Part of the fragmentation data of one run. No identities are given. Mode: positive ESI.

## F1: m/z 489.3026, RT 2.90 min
1. 133.0851, 12
2. 210.1853, 49
3. 264.0478, 18
4. 265.0498, 15
5. 319.1097, 82
6. 320.1120, 241
7. 321.1148, 257
8. 325.9919, 11
9. 375.1705, 115
10. 376.1747, 607
11. 377.1777, 999
12. 386.9309, 10
13. 415.2034, 18
14. 432.2376, 30
15. 433.2407, 94
16. 439.9321, 11

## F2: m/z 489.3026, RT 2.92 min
1. 375.2963, 11
2. 376.1985, 59
3. 377.1983, 105
4. 431.3897, 35
5. 432.2961, 334
6. 433.2618, 999
7. 471.3708, 25
8. 480.7551, 36

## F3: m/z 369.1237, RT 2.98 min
1. 90.0178, 11
2. 114.0145, 15
3. 116.0332, 26
4. 159.9933, 271
5. 161.0078, 181
6. 161.9954, 999
7. 208.0617, 184
8. 209.0724, 56
9. 210.0437, 38
10. 233.1688, 17
11. 234.1081, 61
12. 323.2947, 11
13. 336.1735, 13
14. 337.1486, 216
15. 351.3182, 48

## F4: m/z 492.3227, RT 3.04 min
1. 169.0094, 15
2. 411.2849, 12
3. 418.2338, 46
4. 419.3595, 21
5. 429.1970, 15
6. 435.5068, 17
7. 436.3409, 107
8. 446.3535, 17
9. 447.4050, 39
10. 456.5026, 22
11. 457.3550, 12
12. 474.4000, 366
13. 475.3301, 999
14. 481.1860, 36
15. 483.7246, 106
16. 484.3297, 37

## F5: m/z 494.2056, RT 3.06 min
1. 124.8434, 50
2. 183.0497, 33
3. 211.2224, 53
4. 277.1980, 38
5. 305.2126, 41
6. 310.3208, 32
7. 331.1368, 44
8. 335.1544, 36
9. 364.2478, 38
10. 366.3777, 35
11. 384.8094, 34
12. 393.2020, 53
13. 402.8457, 40
14. 406.2159, 83
15. 430.5241, 37
16. 431.3001, 138
17. 432.4085, 70
18. 434.3636, 36
19. 434.9753, 31
20. 436.3857, 31
21. 437.3196, 34
22. 438.2233, 57
23. 441.4309, 43
24. 447.3741, 31
25. 448.2953, 86
26. 449.3273, 698
27. 458.4063, 97
28. 459.3948, 35
29. 462.3440, 78
30. 472.0429, 59
31. 476.4295, 710
32. 477.3385, 999
33. 482.3888, 56
34. 485.6811, 321
35. 486.4574, 396
36. 488.0047, 42

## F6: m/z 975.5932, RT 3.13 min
1. 263.0945, 36
2. 264.1007, 20
3. 319.0677, 78
4. 320.1802, 96
5. 321.2055, 22
6. 375.1925, 472
7. 376.2482, 510
8. 377.2825, 181
9. 430.0690, 13
10. 431.2141, 276
11. 432.2565, 366
12. 433.2758, 172
13. 433.9850, 12
14. 487.3264, 639
15. 488.3366, 999
16. 489.3324, 668
17. 958.1377, 12
18. 958.7515, 18

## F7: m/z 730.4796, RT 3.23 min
1. 163.0791, 16
2. 180.1071, 72
3. 184.0375, 11
4. 208.0635, 135
5. 226.0858, 628
6. 244.0954, 999
7. 487.3898, 64
8. 649.5194, 12
9. 657.4127, 16
10. 685.5444, 20
11. 695.5057, 17
12. 712.5031, 69
13. 713.5026, 44
14. 721.9238, 26

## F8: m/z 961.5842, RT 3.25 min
1. 153.0151, 14
2. 202.2248, 14
3. 237.9303, 15
4. 251.0480, 19
5. 271.8604, 15
6. 293.3327, 14
7. 307.1092, 89
8. 319.1081, 126
9. 328.9427, 14
10. 363.1713, 495
11. 368.4295, 16
12. 375.1717, 999
13. 419.2333, 135
14. 431.2331, 322
15. 487.2970, 39
16. 516.2272, 13
17. 531.2571, 27
18. 538.1011, 15
19. 609.8824, 16
20. 764.9714, 16
21. 792.9530, 16
22. 910.2385, 16

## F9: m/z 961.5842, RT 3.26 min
1. 251.0633, 28
2. 263.0622, 27
3. 307.1851, 59
4. 319.1438, 106
5. 363.2336, 228
6. 375.1732, 408
7. 419.3773, 225
8. 431.2242, 430
9. 453.4314, 28
10. 465.2757, 39
11. 467.3530, 13
12. 475.3723, 307
13. 486.2623, 17
14. 487.3124, 999
15. 488.1667, 15
16. 537.6800, 20
17. 577.9535, 26
18. 578.6262, 24
19. 605.8825, 20
20. 608.3583, 14
21. 661.7263, 29
22. 662.6653, 31
23. 687.7091, 31
24. 689.7488, 14
25. 861.3575, 21
26. 873.7518, 17
27. 879.2845, 49
28. 880.4150, 18
29. 890.1082, 20
30. 893.6476, 24
31. 903.4062, 39
32. 924.2628, 14
33. 931.0165, 24
34. 943.8890, 23
35. 945.0790, 42
36. 950.4700, 13

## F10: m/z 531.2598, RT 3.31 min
1. 449.0291, 41
2. 473.0364, 999
3. 486.0911, 32
4. 487.0471, 625

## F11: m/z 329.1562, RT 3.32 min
1. 95.0882, 20
2. 122.9656, 141
3. 124.9784, 22
4. 136.0728, 13
5. 137.0026, 237
6. 138.0429, 39
7. 139.0186, 56
8. 152.0304, 21
9. 165.0973, 24
10. 179.0560, 14
11. 181.0176, 179
12. 183.0193, 175
13. 195.0598, 287
14. 197.0577, 520
15. 211.1142, 25
16. 237.1701, 43
17. 239.0748, 44
18. 241.1885, 15
19. 247.0990, 38
20. 251.0737, 32
21. 252.9576, 41
22. 254.3206, 14
23. 255.1173, 999
24. 269.1623, 138
25. 299.1713, 12
26. 311.2360, 49

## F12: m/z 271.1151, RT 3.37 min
1. 83.0574, 42
2. 95.0766, 20
3. 101.0832, 11
4. 113.0013, 75
5. 123.0062, 150
6. 125.0576, 79
7. 128.9627, 29
8. 136.9764, 275
9. 138.0297, 58
10. 139.0676, 329
11. 140.1052, 14
12. 153.0696, 21
13. 167.0915, 22
14. 169.0500, 15
15. 171.1425, 36
16. 179.0908, 38
17. 180.9728, 87
18. 182.2093, 12
19. 183.0006, 78
20. 189.0304, 40
21. 195.1586, 27
22. 197.0609, 999
23. 197.9214, 52
24. 199.1769, 57
25. 211.2210, 53
26. 213.2341, 20
27. 225.2319, 13
28. 228.9696, 12
29. 235.2497, 15
30. 239.2198, 52
31. 243.2346, 14
32. 253.1263, 141
33. 254.2760, 19
34. 256.2635, 11

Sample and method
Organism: Homo sapiens
Mass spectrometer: LTQ Orbitrap Velos
Preparation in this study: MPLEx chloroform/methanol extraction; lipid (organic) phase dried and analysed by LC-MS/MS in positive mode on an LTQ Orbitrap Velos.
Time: 24 hours
Material: Calu-3 2B4 cells
Treatment: MERS-CoV delta4b mutant infection
Method: lipidomics, positive mode
Study: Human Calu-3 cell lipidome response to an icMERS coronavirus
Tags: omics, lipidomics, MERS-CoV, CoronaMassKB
